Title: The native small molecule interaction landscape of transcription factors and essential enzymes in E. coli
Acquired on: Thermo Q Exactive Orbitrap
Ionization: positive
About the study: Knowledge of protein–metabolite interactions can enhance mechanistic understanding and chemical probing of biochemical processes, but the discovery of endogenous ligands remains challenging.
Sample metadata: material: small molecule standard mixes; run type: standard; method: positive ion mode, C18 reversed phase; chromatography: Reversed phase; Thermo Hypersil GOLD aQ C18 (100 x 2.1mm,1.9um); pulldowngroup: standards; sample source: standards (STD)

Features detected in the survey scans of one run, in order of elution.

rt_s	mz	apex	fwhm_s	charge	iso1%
199	413.090	2.9e4	5	-	-
200	169.086	2.5e5	12	-	-
200	286.871	1.7e5	97	-	-
200	327.053	1.2e5	6	-	-
200	431.101	9.9e4	6	-	-
200	192.175	9.2e4	10	-	-
200	167.107	9.2e4	12	-	-
200	417.085	7.8e4	5	-	-
200	323.147	7.3e4	38	-	-
200	381.189	6.4e4	46	-	-
200	359.171	6.4e4	6	-	-
200	404.174	6.3e4	16	-	-
200	249.110	5.3e4	7	-	-
200	345.063	5.3e4	15	-	-
200	281.138	5.0e4	33	-	-
200	297.170	4.4e4	14	-	-
200	220.906	3.9e4	19	-	-
200	293.934	3.7e4	7	-	-
200	300.886	3.5e4	13	-	-
200	284.884	3.0e4	4	-	-
200	318.865	2.8e4	6	-	-
201	565.255	1.5e5	5	-	-
201	443.106	4.0e4	6	-	-
201	228.947	3.6e4	15	-	-
201	194.991	2.8e4	5	-	-
201	235.049	2.7e4	6	-	-
202	183.065	4.9e4	4	-	-
202	401.163	4.3e4	7	-	-
202	290.878	3.1e4	5	-	-
203	380.197	1.7e5	5	-	-
203	302.196	8.7e4	7	-	-
203	307.152	4.2e4	24	-	-
204	229.065	2.4e5	4	-	-
204	273.042	1.1e5	34	-	-
204	314.974	8.6e4	7	-	-
204	384.967	7.5e4	5	-	-
204	414.923	6.9e4	5	-	-
204	254.165	6.8e4	4	-	-
204	293.136	6.2e4	29	-	-
204	276.245	5.8e4	8	-	-
204	359.022	5.5e4	5	-	-
204	299.185	4.5e4	4	-	-
204	166.065	4.5e4	9	-	-
204	367.174	4.4e4	10	-	-
204	321.168	3.7e4	4	-	-
204	311.185	3.4e4	7	-	-
205	268.993	3.3e5	4	-	-
205	227.128	3.2e5	8	1	14
205	239.021	3.2e5	5	-	-
205	338.948	3.1e5	5	-	-
205	368.936	2.8e5	4	-	-
205	239.050	2.6e5	4	-	-
205	225.043	2.6e5	4	-	-
205	211.055	2.5e5	5	-	-
205	328.990	2.2e5	4	-	-
205	243.081	1.9e5	4	-	-
205	269.011	1.8e5	5	-	-
205	352.925	1.7e5	5	-	-
205	372.930	1.7e5	5	-	-
205	254.024	1.5e5	4	-	-
205	287.004	1.4e5	4	-	-
205	274.216	1.3e5	8	-	-
205	320.937	1.2e5	5	-	-
205	289.031	9.8e4	4	-	-
205	333.102	9.6e4	25	-	-
205	281.047	8.8e4	17	-	-
205	221.010	8.1e4	4	-	-
205	251.000	8.1e4	8	-	-
205	236.985	7.4e4	4	-	-
205	379.084	5.9e4	17	-	-
205	269.077	5.8e4	4	-	-
205	311.058	4.7e4	22	-	-
205	269.138	4.5e4	26	-	-
206	208.989	1.4e5	6	-	-
206	427.096	1.3e5	4	-	-
206	164.967	8.7e4	14	-	-
206	303.083	8.5e4	5	-	-
206	272.178	8.3e4	10	-	-
206	284.961	6.0e4	4	-	-
206	151.075	5.0e4	4	-	-
207	275.079	3.4e5	5	-	-
207	454.984	3.3e5	5	1	23
207	587.110	2.5e5	4	-	-
207	459.042	1.7e5	4	-	-
207	369.076	1.7e5	6	-	-
207	384.040	1.7e5	4	-	-
207	561.004	1.5e5	4	-	-
207	469.276	1.4e5	5	-	-
207	251.081	1.4e5	4	-	-
207	180.080	1.2e5	9	-	-
207	475.095	1.2e5	4	-	-
207	341.041	1.1e5	3	-	-
207	475.059	1.0e5	4	-	-
207	319.048	9.6e4	6	-	-
207	480.981	8.1e4	5	-	-
207	487.996	8.0e4	4	-	-
207	380.045	6.6e4	4	-	-
207	297.042	5.0e4	37	-	-
207	291.897	4.6e4	11	-	-
207	251.036	3.9e4	10	-	-
208	169.065	3.5e5	6	1	15
208	595.082	3.0e5	4	-	-
208	310.016	3.0e5	4	-	-
208	373.097	2.9e5	5	-	-
208	331.086	2.8e5	5	-	-
208	593.186	2.5e5	5	-	-
208	589.139	2.4e5	4	-	-
208	547.308	2.2e5	4	-	-
208	359.081	2.2e5	5	-	-
208	436.974	2.2e5	5	-	-
208	488.968	2.1e5	4	-	-
208	321.072	2.1e5	4	-	-
208	208.075	2.1e5	4	-	-
208	361.003	2.0e5	4	-	-
208	445.027	2.0e5	4	-	-
208	179.060	2.0e5	6	-	-
208	164.062	1.7e5	6	-	-
208	423.080	1.5e5	4	-	-
208	369.037	1.5e5	4	-	-
208	357.016	1.5e5	4	-	-
208	393.091	1.5e5	4	-	-
208	484.972	1.4e5	6	-	-
208	341.070	1.3e5	5	-	-
208	266.026	1.2e5	5	-	-
208	352.013	1.2e5	4	-	-
208	375.063	1.1e5	4	-	-
208	187.005	1.1e5	10	-	-
208	278.151	1.1e5	6	-	-
208	403.040	9.8e4	5	-	-
208	263.901	9.2e4	6	-	-
208	361.076	8.9e4	8	-	-
208	205.016	8.9e4	77	-	-
208	495.120	8.0e4	4	-	-
208	468.962	7.9e4	4	-	-
208	210.091	7.8e4	4	-	-
208	261.131	7.1e4	17	-	-
208	450.950	6.8e4	5	-	-
208	492.954	6.6e4	4	-	-
208	340.998	6.4e4	7	-	-
208	330.936	5.1e4	51	-	-
208	265.143	4.7e4	24	-	-
209	267.087	2.1e5	6	-	-
209	173.961	2.1e5	12	-	-
209	172.862	1.6e5	14	-	-
209	652.215	1.6e5	7	-	-
209	296.845	1.3e5	13	-	-
209	287.057	1.3e5	13	-	-
209	163.054	1.2e5	7	-	-
209	150.046	1.2e5	4	-	-
209	220.932	1.1e5	6	-	-
209	277.917	1.0e5	10	-	-
209	393.266	9.6e4	7	-	-
209	221.047	8.9e4	7	-	-
209	383.188	6.2e4	10	-	-
209	401.089	5.6e4	15	-	-
209	266.974	5.3e4	11	-	-
209	302.820	5.2e4	5	-	-
209	256.887	4.1e4	15	-	-
210	285.078	1.9e5	8	-	-
210	250.894	1.8e5	119	-	-
210	329.068	1.2e5	17	-	-
210	268.860	8.2e4	12	-	-
210	654.213	7.8e4	5	-	-
210	236.833	7.5e4	12	-	-
210	182.941	6.5e4	101	-	-
210	229.016	5.1e4	4	-	-
210	306.869	4.5e4	18	-	-
210	213.959	4.4e4	25	-	-
210	323.058	4.3e4	7	-	-
211	273.187	1.5e5	40	-	-
211	385.094	9.5e4	15	-	-
211	310.860	9.3e4	21	-	-
211	387.110	4.5e4	17	-	-
211	279.917	3.9e4	14	-	-
211	202.895	3.6e4	13	-	-
211	415.179	3.4e4	10	-	-
212	167.143	2.9e5	8	-	-
212	254.844	2.0e5	138	-	-
212	155.107	6.9e4	32	-	-
212	226.123	6.1e4	43	-	-
212	285.042	4.7e4	14	-	-
212	418.189	4.6e4	8	-	-
212	237.110	4.5e4	20	-	-
212	332.152	4.0e4	5	-	-
212	264.939	3.9e4	20	-	-
212	297.115	3.8e4	5	-	-
212	342.916	3.7e4	13	-	-
212	215.000	3.5e4	12	-	-
212	384.819	3.0e4	13	-	-
213	387.056	3.3e5	10	1	25
213	259.085	2.5e5	5	-	-
213	257.047	2.2e5	6	-	-
213	374.982	2.2e5	5	-	-
213	241.075	1.6e5	5	-	-
213	225.110	1.3e5	5	-	-
213	171.138	1.2e5	7	-	-
213	356.972	1.0e5	4	-	-
213	217.143	9.5e4	4	-	-
213	369.045	9.2e4	5	-	-
213	273.062	8.2e4	8	-	-
213	239.036	7.2e4	6	-	-
213	273.101	6.9e4	5	-	-
213	282.920	6.4e4	63	-	-
213	277.122	6.1e4	4	-	-
213	373.186	5.4e4	6	-	-
213	287.078	5.0e4	5	-	-
213	388.998	5.0e4	5	-	-
213	427.051	4.7e4	14	-	-
213	312.860	4.2e4	16	-	-
213	441.121	3.1e4	10	-	-
213	264.913	3.1e4	5	-	-
213	226.463	3.0e4	14	-	-
214	313.073	2.0e5	8	-	-
214	455.082	1.4e5	13	1	28
214	335.061	8.2e4	5	-	-
214	259.112	8.1e4	4	-	-
214	369.100	6.2e4	13	-	-
214	368.785	6.2e4	86	-	-
214	223.064	5.8e4	4	-	-
214	185.117	5.1e4	8	-	-
214	257.888	4.6e4	6	-	-
214	323.147	4.3e4	15	-	-
214	168.925	3.2e4	9	-	-
214	320.830	3.0e4	11	-	-
215	351.178	6.9e4	57	-	-
215	283.885	4.3e4	13	-	-
215	294.904	4.1e4	14	-	-
215	195.875	3.4e4	14	-	-
216	595.265	3.4e5	7	1	33
216	267.120	1.2e5	8	-	-
216	210.972	1.1e5	68	-	-
216	249.110	1.1e5	7	-	-
216	378.960	9.9e4	6	-	-
216	281.137	7.9e4	14	-	-
216	263.089	6.3e4	7	-	-
216	348.998	5.3e4	5	-	-
216	245.052	5.0e4	5	-	-
216	392.186	4.9e4	6	-	-
216	206.191	4.5e4	11	-	-
216	253.105	4.4e4	5	-	-
216	307.153	4.1e4	15	-	-
216	393.189	4.1e4	13	-	-
216	249.042	2.8e4	6	-	-
216	213.001	2.7e4	7	-	-
216	199.097	2.3e4	9	-	-
217	275.040	8.3e4	13	-	-
217	279.159	6.7e4	40	-	-
217	297.079	3.6e4	16	-	-
217	209.965	3.6e4	14	-	-
217	379.173	3.4e4	17	-	-
217	371.228	2.9e4	10	-	-
218	214.090	2.9e5	6	-	-
218	318.192	1.0e5	6	-	-
218	332.025	6.6e4	5	-	-
218	313.109	4.0e4	12	-	-
218	322.952	3.3e4	10	-	-
218	194.904	3.3e4	14	-	-
218	279.891	3.0e4	8	-	-
218	220.906	2.8e4	6	-	-
219	268.181	3.3e5	5	1	17
219	314.015	6.9e4	4	-	-
219	295.892	4.1e4	15	-	-
219	408.788	3.8e4	13	-	-
220	237.149	2.8e5	9	1	17
220	179.107	2.4e5	18	-	-
220	272.855	1.8e5	17	-	-
220	277.141	1.0e5	8	-	-
220	355.084	8.5e4	29	-	-
220	309.079	5.9e4	15	-	-
220	176.984	4.7e4	28	-	-
220	337.074	3.4e4	6	-	-
220	250.934	3.3e4	11	-	-
220	313.164	3.0e4	10	-	-
220	457.015	2.4e4	7	-	-
220	227.201	2.4e4	6	-	-
221	387.202	7.1e4	6	-	-
221	459.132	7.0e4	7	-	-
221	254.889	6.5e4	14	-	-
221	226.894	5.3e4	11	-	-
221	409.221	4.6e4	17	-	-
221	171.027	2.9e4	9	-	-
221	276.842	2.4e4	7	-	-
221	252.894	2.3e4	5	-	-
222	341.011	8.2e4	5	-	-
222	371.116	6.0e4	8	-	-
222	195.081	3.6e4	4	-	-
223	338.197	8.8e4	4	-	-
223	346.223	8.6e4	10	-	-
223	397.222	3.4e4	14	-	-
223	150.951	3.3e4	13	-	-
223	255.232	3.3e4	13	-	-
223	525.005	3.1e4	7	-	-
223	211.097	3.0e4	8	-	-
224	301.071	2.4e5	6	-	-
224	207.186	4.7e4	4	-	-
224	335.184	4.0e4	14	-	-
224	387.016	3.5e4	4	-	-
224	200.952	3.3e4	14	-	-
225	401.071	1.5e5	21	-	-
225	236.535	4.4e4	20	-	-
226	376.072	2.4e5	24	-	-
226	343.084	2.2e5	8	-	-
226	258.149	1.5e5	4	-	-
226	241.705	1.5e5	23	-	-
226	315.089	1.0e5	38	-	-
226	357.100	6.8e4	6	-	-
226	341.196	6.6e4	41	-	-
226	278.928	6.0e4	18	-	-
226	243.159	4.3e4	12	-	-
227	365.090	3.3e5	6	-	-
227	173.961	2.1e5	18	-	-
227	552.264	1.6e5	4	-	-
227	349.113	1.0e5	4	-	-
227	277.917	9.8e4	13	-	-
227	259.118	6.7e4	19	-	-
227	407.204	5.9e4	8	-	-
227	339.089	5.7e4	15	-	-
227	199.169	5.6e4	6	-	-
227	367.173	4.9e4	19	-	-
227	290.076	4.7e4	9	-	-
227	206.917	4.0e4	7	-	-
227	238.872	3.6e4	21	-	-
228	454.015	2.9e5	15	1	30
228	345.042	2.7e5	7	-	-
228	480.988	2.6e5	5	-	-
228	397.211	2.5e5	5	-	-
228	365.117	2.2e5	5	-	-
228	361.057	2.1e5	6	-	-
228	462.976	1.9e5	7	-	-
228	631.261	1.8e5	4	-	-
228	347.080	1.6e5	7	-	-
228	623.256	1.5e5	4	-	-
228	395.078	1.4e5	5	-	-
228	309.133	1.3e5	6	-	-
228	244.867	1.2e5	15	-	-
228	349.162	1.1e5	4	-	-
228	152.445	1.1e5	5	-	-
228	751.720	9.1e4	4	-	-
228	404.055	8.2e4	5	-	-
228	236.833	8.0e4	11	-	-
228	195.060	7.9e4	7	-	-
228	215.036	7.2e4	5	-	-
228	245.540	7.0e4	11	-	-
228	432.259	6.7e4	11	-	-
228	519.240	6.5e4	16	-	-
228	163.075	5.7e4	12	-	-
228	295.484	5.2e4	12	-	-
228	279.195	5.2e4	8	-	-
228	150.969	4.9e4	18	-	-
228	254.925	4.8e4	20	-	-
228	189.127	4.5e4	12	-	-
228	427.232	4.0e4	20	-	-
229	238.532	3.5e5	13	2	29
229	348.159	2.8e5	5	-	-
229	195.065	2.4e5	6	-	-
229	609.677	2.3e5	7	-	-
229	327.089	1.7e5	21	-	-
229	174.091	1.4e5	5	-	-
229	273.100	1.3e5	5	-	-
229	153.127	1.2e5	6	-	-
229	655.283	1.1e5	4	-	-
229	577.253	1.1e5	4	-	-
229	239.125	1.0e5	7	-	-
229	605.249	9.7e4	5	-	-
229	388.997	9.2e4	6	-	-
229	253.052	9.1e4	13	-	-
229	217.143	7.9e4	4	-	-
229	369.189	7.6e4	6	-	-
229	185.154	7.4e4	11	-	-
229	199.133	6.6e4	7	-	-
229	327.201	6.5e4	7	-	-
229	165.054	6.2e4	13	-	-
229	337.072	5.9e4	5	-	-
229	305.174	5.2e4	12	-	-
229	385.221	4.4e4	5	-	-
229	181.086	4.4e4	45	-	-
229	225.132	4.3e4	20	-	-
230	213.146	2.1e5	5	-	-
230	291.088	2.0e5	7	-	-
230	473.145	2.0e5	6	-	-
230	271.062	1.8e5	6	-	-
230	231.159	1.8e5	4	-	-
230	229.527	1.7e5	18	-	-
230	401.216	1.5e5	6	-	-
230	329.104	1.4e5	8	-	-
230	245.175	9.6e4	9	-	-
230	169.122	7.9e4	30	-	-
230	224.951	6.2e4	28	-	-
230	399.110	6.0e4	34	-	-
230	355.211	5.8e4	25	-	-
230	297.169	5.8e4	41	-	-
230	263.164	5.6e4	33	-	-
230	221.117	5.5e4	10	-	-
230	436.253	5.4e4	8	-	-
230	273.078	4.6e4	25	-	-
230	264.913	4.6e4	13	-	-
230	168.080	4.3e4	6	-	-
230	405.176	4.3e4	19	-	-
230	425.215	4.3e4	21	-	-
230	207.102	3.6e4	19	-	-
